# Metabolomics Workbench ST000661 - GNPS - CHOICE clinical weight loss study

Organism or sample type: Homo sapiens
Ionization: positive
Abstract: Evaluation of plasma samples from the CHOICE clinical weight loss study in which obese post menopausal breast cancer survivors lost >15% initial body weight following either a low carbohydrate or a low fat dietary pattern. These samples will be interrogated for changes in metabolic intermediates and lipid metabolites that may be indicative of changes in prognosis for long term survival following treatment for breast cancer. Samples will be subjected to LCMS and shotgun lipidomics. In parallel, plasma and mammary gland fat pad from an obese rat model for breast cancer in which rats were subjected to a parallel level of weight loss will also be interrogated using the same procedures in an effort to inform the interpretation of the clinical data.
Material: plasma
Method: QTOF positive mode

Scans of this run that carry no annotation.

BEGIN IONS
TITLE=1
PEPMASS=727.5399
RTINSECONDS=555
341.151 4
532.269 5
533.284 2
727.550 100
END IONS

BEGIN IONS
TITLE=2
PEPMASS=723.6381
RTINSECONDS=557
59.064 14
424.386 1
591.369 1
607.394 2
630.721 1
663.448 8
688.634 1
723.638 100
END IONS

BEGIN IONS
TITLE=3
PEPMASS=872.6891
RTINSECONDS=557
116.970 8
195.036 100
261.217 13
573.491 4
575.499 5
577.521 12
589.478 4
590.486 12
591.502 10
592.499 3
599.498 11
616.494 3
660.664 5
855.741 53
END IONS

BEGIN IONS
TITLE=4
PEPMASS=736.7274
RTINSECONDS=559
59.064 12
179.000 20
194.995 5
239.254 4
369.346 2
370.358 5
431.278 30
437.359 25
439.380 9
447.271 6
449.303 3
463.382 31
465.395 6
493.418 9
508.504 4
521.460 10
535.462 4
549.481 9
549.506 2
575.497 3
577.518 68
603.532 10
660.657 7
683.567 10
701.574 74
701.626 7
718.609 10
719.570 3
719.605 22
736.726 100
END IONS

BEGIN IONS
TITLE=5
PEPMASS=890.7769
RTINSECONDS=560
261.221 4
525.451 3
573.493 11
575.513 4
577.518 24
589.486 5
590.486 6
591.494 8
592.494 3
593.505 5
599.502 19
601.520 6
616.496 4
617.504 7
837.736 5
855.743 92
855.805 4
873.748 12
890.774 100
END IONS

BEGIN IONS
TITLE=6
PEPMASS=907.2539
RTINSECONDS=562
147.070 1
207.030 3
221.085 4
222.084 1
267.000 1
268.003 1
281.049 4
282.050 3
296.108 2
311.296 1
341.010 1
341.023 2
342.012 3
342.048 1
355.069 6
355.081 1
356.065 2
356.074 4
401.988 1
429.084 10
429.109 2
430.092 9
504.113 3
803.057 1
881.704 2
881.765 1
904.382 1
907.256 100
END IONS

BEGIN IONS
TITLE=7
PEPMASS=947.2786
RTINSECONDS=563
753.176 7
947.286 100
END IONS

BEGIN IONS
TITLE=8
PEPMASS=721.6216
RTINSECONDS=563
59.064 11
451.219 1
580.526 1
719.338 1
721.623 100
END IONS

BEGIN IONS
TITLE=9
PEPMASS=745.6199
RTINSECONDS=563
59.070 4
184.078 8
223.045 2
685.539 7
745.615 100
END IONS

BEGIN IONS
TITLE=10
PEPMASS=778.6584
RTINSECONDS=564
193.015 8
209.010 5
221.048 23
235.028 4
237.041 3
239.063 4
461.292 9
473.327 31
491.356 4
584.549 9
725.613 14
731.589 8
743.623 100
760.650 7
761.631 8
778.660 78
END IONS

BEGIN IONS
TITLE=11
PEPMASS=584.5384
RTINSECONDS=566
156.177 15
156.185 5
165.090 69
205.123 14
429.389 12
584.546 100
END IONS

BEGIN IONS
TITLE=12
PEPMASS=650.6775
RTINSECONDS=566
264.276 1
268.301 2
282.312 13
296.333 2
300.325 1
307.276 1
368.378 2
368.398 1
382.402 2
632.666 26
650.681 100
END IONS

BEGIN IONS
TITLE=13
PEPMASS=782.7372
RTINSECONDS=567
184.073 94
236.234 3
264.267 23
495.441 3
502.495 13
551.500 6
577.514 3
599.507 11
723.491 10
747.622 5
780.100 8
782.734 100
END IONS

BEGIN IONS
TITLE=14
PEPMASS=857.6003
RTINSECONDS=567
116.967 9
184.074 6
195.037 85
601.496 20
762.473 7
762.500 15
774.554 10
792.553 23
797.474 15
857.589 100
END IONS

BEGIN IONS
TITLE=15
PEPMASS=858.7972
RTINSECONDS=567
195.035 10
547.471 85
549.485 100
573.483 4
575.501 22
585.452 3
602.517 3
763.501 3
823.687 4
840.747 4
841.693 27
END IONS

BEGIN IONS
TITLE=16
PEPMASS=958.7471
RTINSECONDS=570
269.224 1
313.275 2
339.303 1
599.503 2
605.553 1
613.482 4
623.505 19
637.505 1
647.501 8
649.518 10
651.537 1
671.500 4
764.563 1
796.791 1
898.550 1
900.678 1
905.710 1
923.706 2
941.716 6
941.758 2
958.747 100
END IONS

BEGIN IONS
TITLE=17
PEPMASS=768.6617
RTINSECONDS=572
149.133 2
151.074 8
175.149 4
184.073 52
205.124 3
356.365 3
449.405 5
574.517 3
627.530 42
709.489 9
732.773 4
750.727 10
750.751 20
751.663 2
768.652 100
END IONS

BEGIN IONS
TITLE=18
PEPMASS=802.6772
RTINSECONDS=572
184.075 20
185.080 3
266.288 3
282.279 7
284.295 5
302.305 3
502.500 6
503.407 6
504.511 2
505.423 10
507.434 3
520.505 58
520.892 2
521.448 3
522.522 53
522.568 3
531.440 3
536.507 3
538.519 19
540.533 15
543.445 5
545.465 4
546.523 6
547.469 3
548.542 6
559.474 4
564.545 3
573.479 4
573.504 3
601.517 15
749.495 2
784.583 22
784.751 38
784.788 6
785.664 10
802.687 100
END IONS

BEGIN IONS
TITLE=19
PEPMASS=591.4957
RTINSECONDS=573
195.034 4
247.254 3
309.067 4
591.500 100
END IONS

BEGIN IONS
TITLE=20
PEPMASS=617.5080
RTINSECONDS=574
195.036 5
423.173 11
558.175 6
617.513 100
END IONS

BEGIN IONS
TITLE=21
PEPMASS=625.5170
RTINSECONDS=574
116.968 1
195.036 21
237.081 13
237.107 1
339.291 9
431.105 6
565.077 5
565.179 3
625.518 100
END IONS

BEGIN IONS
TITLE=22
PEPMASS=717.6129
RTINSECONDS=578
147.116 4
149.138 2
161.129 1
163.147 2
175.151 1
184.079 2
189.165 1
259.248 1
273.259 1
367.336 6
369.350 29
610.251 2
717.614 100
END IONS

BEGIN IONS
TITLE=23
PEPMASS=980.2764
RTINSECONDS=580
221.085 4
223.058 1
281.054 8
295.113 4
341.017 3
355.068 10
415.036 5
429.094 14
429.153 1
503.112 8
575.486 1
920.200 1
963.230 2
980.272 100
END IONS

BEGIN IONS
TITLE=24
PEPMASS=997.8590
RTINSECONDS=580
116.969 1
125.002 1
184.073 19
195.036 3
429.368 2
445.361 5
595.469 1
597.483 1
648.501 1
669.480 1
713.595 1
741.618 2
907.631 1
915.705 2
937.580 2
937.691 6
961.560 1
994.653 3
997.865 100
END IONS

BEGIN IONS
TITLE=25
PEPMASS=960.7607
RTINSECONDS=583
339.297 1
599.506 1
601.517 5
615.500 3
623.493 3
625.524 2
647.505 8
647.529 2
649.516 18
649.550 1
651.530 6
661.483 2
673.500 1
673.521 2
687.533 2
766.591 1
828.658 1
900.573 1
925.692 1
925.724 2
925.789 5
942.830 1
942.843 2
943.712 1
943.736 1
943.778 11
943.835 1
960.766 100
END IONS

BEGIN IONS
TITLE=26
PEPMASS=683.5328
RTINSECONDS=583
315.188 12
427.024 2
545.292 8
683.533 100
END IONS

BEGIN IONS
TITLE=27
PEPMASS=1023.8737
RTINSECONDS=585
184.072 16
195.035 1
741.628 3
767.635 3
784.318 1
865.671 1
873.691 1
941.720 3
941.759 1
965.738 1
971.699 1
971.752 1
1020.501 1
1020.564 1
1023.876 100
END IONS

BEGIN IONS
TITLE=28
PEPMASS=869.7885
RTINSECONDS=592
161.133 4
241.195 4
259.205 7
260.209 4
261.222 5
269.225 4
287.237 5
288.238 4
311.258 5
313.274 6
337.274 9
338.276 5
547.468 38
548.474 62
550.489 5
569.452 8
570.458 14
571.469 31
572.473 63
573.486 35
574.488 73
575.500 49
576.505 87
595.471 28
596.473 62
597.485 16
598.487 34
599.498 7
600.502 14
601.518 8
602.520 16
623.503 5
624.503 12
834.702 11
852.713 100
866.978 7
END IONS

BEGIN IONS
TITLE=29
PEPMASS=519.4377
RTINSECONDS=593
195.035 5
225.250 12
226.991 8
227.098 3
248.848 8
281.046 30
519.437 100
END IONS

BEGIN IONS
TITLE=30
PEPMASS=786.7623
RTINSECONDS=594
184.074 100
264.268 9
504.511 4
506.528 9
516.513 5
524.375 4
784.122 3
786.768 64
END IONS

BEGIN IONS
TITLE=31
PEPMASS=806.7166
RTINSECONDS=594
184.073 30
489.331 2
507.439 18
509.456 17
519.420 1
522.530 4
532.545 1
533.452 8
535.468 21
547.470 15
549.484 3
550.507 1
550.548 9
551.500 1
561.483 15
561.512 3
563.493 3
575.499 12
589.513 2
589.539 1
591.527 1
601.507 2
603.532 8
623.492 3
721.478 1
743.455 7
746.462 1
746.614 3
746.640 1
747.503 2
771.646 5
788.787 10
789.571 3
803.999 1
804.237 2
806.718 100
END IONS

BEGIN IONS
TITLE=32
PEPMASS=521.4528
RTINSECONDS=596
107.088 3
195.035 2
197.079 14
281.048 11
283.049 2
503.365 3
521.454 100
END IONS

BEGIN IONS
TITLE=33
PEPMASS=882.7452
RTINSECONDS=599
135.119 1
197.083 1
199.145 1
237.223 2
261.220 3
263.236 3
269.224 2
287.239 2
299.262 2
311.256 3
317.248 1
337.274 4
549.484 3
561.485 21
563.500 3
571.469 11
573.485 40
575.498 29
578.605 1
585.485 4
587.505 5
589.503 1
597.484 23
599.499 35
601.515 9
611.503 4
623.498 7
625.521 3
835.701 2
847.711 2
853.734 7
864.822 2
865.684 1
865.721 7
865.761 1
882.748 100
END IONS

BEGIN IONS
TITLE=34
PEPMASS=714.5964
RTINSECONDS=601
203.180 3
215.181 4
217.191 3
257.229 3
367.333 12
369.349 100
385.345 5
714.600 54
END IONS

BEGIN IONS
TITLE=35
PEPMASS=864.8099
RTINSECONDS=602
262.254 5
549.487 9
551.496 3
575.501 11
577.516 100
584.575 6
591.498 4
847.731 4
864.811 28
END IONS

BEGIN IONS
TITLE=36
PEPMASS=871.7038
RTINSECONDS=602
243.211 4
261.221 10
262.224 4
263.236 3
313.273 4
337.273 5
571.470 8
572.474 17
573.486 48
574.489 84
575.502 59
576.505 100
578.518 4
597.486 43
598.490 85
599.501 16
600.506 32
602.519 7
836.718 12
854.729 78
868.985 6
END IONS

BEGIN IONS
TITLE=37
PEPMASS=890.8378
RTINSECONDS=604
575.500 29
577.516 36
591.494 6
601.517 4
603.532 100
617.511 3
873.754 6
END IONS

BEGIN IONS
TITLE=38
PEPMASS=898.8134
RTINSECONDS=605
243.212 3
261.220 5
262.225 4
337.274 3
338.277 3
339.288 4
340.293 3
574.491 3
575.500 4
576.508 5
577.510 5
597.485 14
598.489 49
599.496 71
600.504 67
601.511 100
602.519 71
603.523 77
604.535 4
605.541 5
624.502 5
625.508 5
627.524 4
863.738 13
880.742 5
881.748 95
895.912 5
END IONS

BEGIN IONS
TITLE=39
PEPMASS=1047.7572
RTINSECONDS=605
116.969 7
195.035 100
575.496 3
651.531 5
700.546 8
702.548 5
852.695 6
853.708 7
853.741 3
903.734 3
987.671 4
1047.748 75
END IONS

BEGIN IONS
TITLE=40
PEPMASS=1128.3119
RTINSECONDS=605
207.033 1
221.085 2
281.052 5
295.105 1
341.016 3
355.068 10
369.124 1
415.044 1
429.088 12
503.106 4
577.128 1
651.142 1
1111.286 3
1111.343 1
1124.712 1
1124.770 1
1128.312 100
END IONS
